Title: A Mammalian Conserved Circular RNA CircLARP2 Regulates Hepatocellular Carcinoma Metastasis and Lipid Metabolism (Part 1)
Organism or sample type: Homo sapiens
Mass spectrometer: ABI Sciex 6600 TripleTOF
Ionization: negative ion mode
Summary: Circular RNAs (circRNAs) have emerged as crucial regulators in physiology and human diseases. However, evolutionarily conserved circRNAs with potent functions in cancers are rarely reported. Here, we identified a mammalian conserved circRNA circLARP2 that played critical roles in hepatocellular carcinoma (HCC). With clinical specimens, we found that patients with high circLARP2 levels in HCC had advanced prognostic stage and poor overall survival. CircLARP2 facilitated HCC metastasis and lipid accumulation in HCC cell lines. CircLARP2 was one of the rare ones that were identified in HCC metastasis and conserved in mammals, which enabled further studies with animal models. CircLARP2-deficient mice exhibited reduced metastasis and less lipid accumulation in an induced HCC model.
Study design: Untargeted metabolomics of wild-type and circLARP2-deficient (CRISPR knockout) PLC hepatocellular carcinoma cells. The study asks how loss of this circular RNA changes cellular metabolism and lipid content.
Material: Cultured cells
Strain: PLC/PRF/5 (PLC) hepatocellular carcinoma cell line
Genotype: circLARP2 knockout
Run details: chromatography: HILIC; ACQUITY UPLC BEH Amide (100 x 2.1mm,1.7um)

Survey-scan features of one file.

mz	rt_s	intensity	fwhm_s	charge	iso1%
500.107	171	2.3e3	9	-	-
373.109	171	2.0e3	8	1	18
260.087	171	1.6e3	10	-	-
398.289	171	1.5e3	7	-	-
499.106	171	1.4e3	9	-	-
197.807	171	1.1e3	35	-	-
296.061	171	1.0e3	7	-	-
229.032	171	1.0e3	5	-	-
203.112	171	3.0e3	11	-	-
690.559	171	2.8e3	4	1	26
224.026	171	2.8e3	9	-	-
206.016	171	2.6e3	5	-	-
334.110	171	2.6e3	7	-	-
478.262	171	2.2e3	5	-	-
847.652	171	2.0e3	5	-	-
405.042	171	1.7e3	7	-	-
162.838	171	1.6e3	7	-	-
168.067	171	1.5e3	3	-	-
344.092	171	1.5e3	13	-	-
479.267	171	1.2e3	6	-	-
225.022	172	9.5e3	10	-	-
229.133	172	7.2e3	10	-	-
355.067	172	4.6e3	6	1	29
343.089	172	3.5e3	13	-	-
280.042	172	3.4e3	4	-	-
345.154	172	2.3e3	6	-	-
345.087	172	1.9e3	9	-	-
769.627	172	1.9e3	7	-	-
848.647	172	1.8e3	6	-	-
526.173	172	1.3e3	8	-	-
480.147	172	1.1e3	7	-	-
207.016	173	7.6e3	5	-	-
406.039	173	5.0e3	11	1	38
163.007	173	3.4e3	8	-	-
354.072	173	2.2e3	7	-	-
597.306	173	1.6e3	5	-	-
78.959	173	1.4e3	3	-	-
764.542	173	1.2e3	5	-	-
292.069	173	1.0e3	10	-	-
713.559	173	4.2e3	5	1	50
323.100	173	3.3e3	10	-	-
211.109	173	3.2e3	8	-	-
715.575	173	2.6e3	5	-	-
763.550	173	2.2e3	5	1	56
364.110	173	2.0e3	13	-	-
422.124	173	1.7e3	10	1	41
411.057	173	1.6e3	3	-	-
414.069	173	1.4e3	12	-	-
373.102	173	1.3e3	6	-	-
247.080	173	1.3e3	12	-	-
203.035	173	1.1e3	20	-	-
479.147	174	2.6e3	14	-	-
511.300	174	2.1e3	5	-	-
701.564	174	2.1e3	5	-	-
335.109	174	1.7e3	8	-	-
244.093	174	1.6e3	8	-	-
765.562	174	1.5e3	4	-	-
761.581	175	7.2e3	5	1	55
886.549	175	4.4e3	8	-	-
723.515	175	4.3e3	6	1	65
398.033	175	4.1e3	27	-	-
227.013	175	2.9e3	12	-	-
795.497	175	2.0e3	5	1	51
233.091	175	1.8e3	6	-	-
857.506	175	1.8e3	7	-	-
273.128	175	1.7e3	7	-	-
747.499	175	1.7e3	5	-	-
678.461	175	1.6e3	3	-	-
743.538	175	1.6e3	13	-	-
746.504	175	1.4e3	7	-	-
833.511	175	1.2e3	7	-	-
759.568	175	1.1e3	3	-	-
137.891	175	1.1e3	26	-	-
723.523	175	6.4e3	6	1	44
500.278	175	3.7e3	6	1	35
345.147	175	3.4e3	4	-	-
353.046	175	3.0e3	12	-	-
258.922	175	1.8e3	15	-	-
745.502	175	1.8e3	6	-	-
363.069	175	1.6e3	9	-	-
835.526	175	1.3e3	6	1	36
709.506	176	9.1e3	4	1	52
524.282	176	4.7e3	6	1	33
478.294	176	3.3e3	7	-	-
327.139	176	2.7e3	12	-	-
462.299	176	1.7e3	8	-	-
180.033	176	1.5e3	27	-	-
495.268	176	1.2e3	4	-	-
132.901	176	1.1e3	12	-	-
492.341	177	2.9e3	8	1	29
483.272	177	2.9e3	3	-	-
294.084	177	1.2e3	9	-	-
234.062	178	6.2e3	9	1	16
198.954	178	3.7e3	28	-	-
481.255	178	2.8e3	5	-	-
312.076	178	1.2e3	6	-	-
490.329	178	1.1e3	6	-	-
1006.693	178	1.1e3	4	-	-
280.622	178	2.2e3	4	-	-
528.308	178	1.9e3	6	-	-
337.119	179	2.4e3	10	-	-
940.570	179	1.0e3	4	-	-
97.004	180	7.0e3	7	-	-
331.076	180	1.8e3	3	-	-
193.013	180	1.4e3	6	-	-
140.010	180	4.6e3	7	-	-
401.162	180	4.0e3	4	-	-
514.302	180	2.2e3	4	1	33
229.065	181	2.4e3	8	1	18
465.313	181	1.2e3	9	-	-
390.097	182	2.1e3	8	1	27
331.080	182	1.9e3	9	-	-
432.307	182	1.4e3	13	-	-
701.526	182	1.0e3	7	-	-
119.036	183	4.1e3	14	-	-
894.572	183	3.4e3	4	1	44
164.058	183	2.1e3	8	-	-
464.313	183	5.6e3	12	1	31
552.308	183	5.3e3	4	1	35
602.301	183	4.1e3	4	1	31
554.323	183	2.8e3	4	-	-
860.607	183	1.4e3	4	-	-
236.082	184	6.3e3	4	-	-
347.244	184	2.8e3	4	-	-
305.054	184	2.7e3	7	-	-
578.301	184	2.4e3	5	1	37
868.557	184	2.1e3	4	1	58
582.237	184	1.9e3	5	1	25
529.310	184	1.7e3	5	-	-
248.975	184	1.0e3	6	-	-
526.292	185	4.6e3	6	-	-
560.328	185	2.1e3	5	1	27
509.346	185	1.2e3	9	-	-
462.297	186	6.4e3	4	1	24
328.119	186	2.8e3	6	-	-
303.138	186	1.7e3	10	-	-
580.363	186	1.5e3	5	-	-
450.298	186	1.5e3	4	1	24
371.254	186	3.5e3	4	-	-
504.307	186	2.3e3	5	-	-
498.262	186	2.0e3	4	-	-
544.310	186	1.0e3	5	-	-
318.092	187	5.1e3	7	-	-
359.075	187	2.7e3	10	-	-
494.242	187	2.3e3	5	1	28
132.900	187	1.1e3	5	-	-
542.309	187	1.0e3	5	-	-
233.093	188	6.4e3	5	1	12
220.065	188	3.1e3	14	-	-
218.093	188	1.4e3	23	-	-
343.088	189	6.4e3	4	1	18
310.116	189	2.7e3	7	-	-
333.110	189	2.5e3	5	-	-
209.059	189	1.1e3	6	-	-
528.284	189	7.8e3	4	1	32
136.891	189	6.7e3	44	-	-
154.062	189	2.8e3	27	1	10
310.112	189	2.6e3	8	-	-
275.101	189	1.9e3	7	-	-
164.838	189	1.5e3	32	-	-
355.085	189	1.2e3	8	-	-
450.263	190	2.6e3	7	-	-
579.394	190	1.5e3	5	-	-
92.928	191	5.0e3	27	-	-
94.925	191	4.0e3	39	-	-
162.838	191	2.1e3	33	-	-
160.842	191	1.8e3	40	-	-
220.101	191	1.4e3	11	-	-
250.059	192	5.6e3	14	1	12
409.342	192	3.4e3	5	1	28
294.132	192	2.8e3	4	-	-
99.925	193	3.1e3	33	-	-
536.252	193	2.0e3	5	-	-
334.072	193	1.2e3	7	-	-
538.260	193	1.2e3	5	-	-
332.075	194	3.3e3	7	-	-
476.276	194	1.8e3	5	-	-
132.886	194	1.5e3	5	-	-
630.388	194	1.5e3	4	-	-
436.954	195	7.4e3	5	1	15
832.514	195	5.3e3	11	-	-
747.497	195	1.1e3	4	1	63
806.497	196	3.4e3	11	-	-
197.093	196	2.7e3	9	-	-
141.980	196	2.4e3	10	-	-
383.328	196	1.6e3	8	-	-
810.531	196	2.4e3	11	1	47
286.771	196	1.4e3	5	-	-
820.513	196	1.2e3	5	-	-
899.562	197	8.0e3	5	1	64
897.545	197	6.1e3	3	1	62
450.260	197	4.5e3	4	-	-
943.504	197	4.5e3	5	1	49
333.111	197	4.5e3	6	-	-
941.483	197	3.7e3	3	1	60
367.128	197	2.4e3	6	-	-
782.499	197	2.1e3	8	1	36
157.124	197	1.3e3	16	-	-
880.752	197	1.2e3	4	-	-
398.269	197	1.1e3	3	-	-
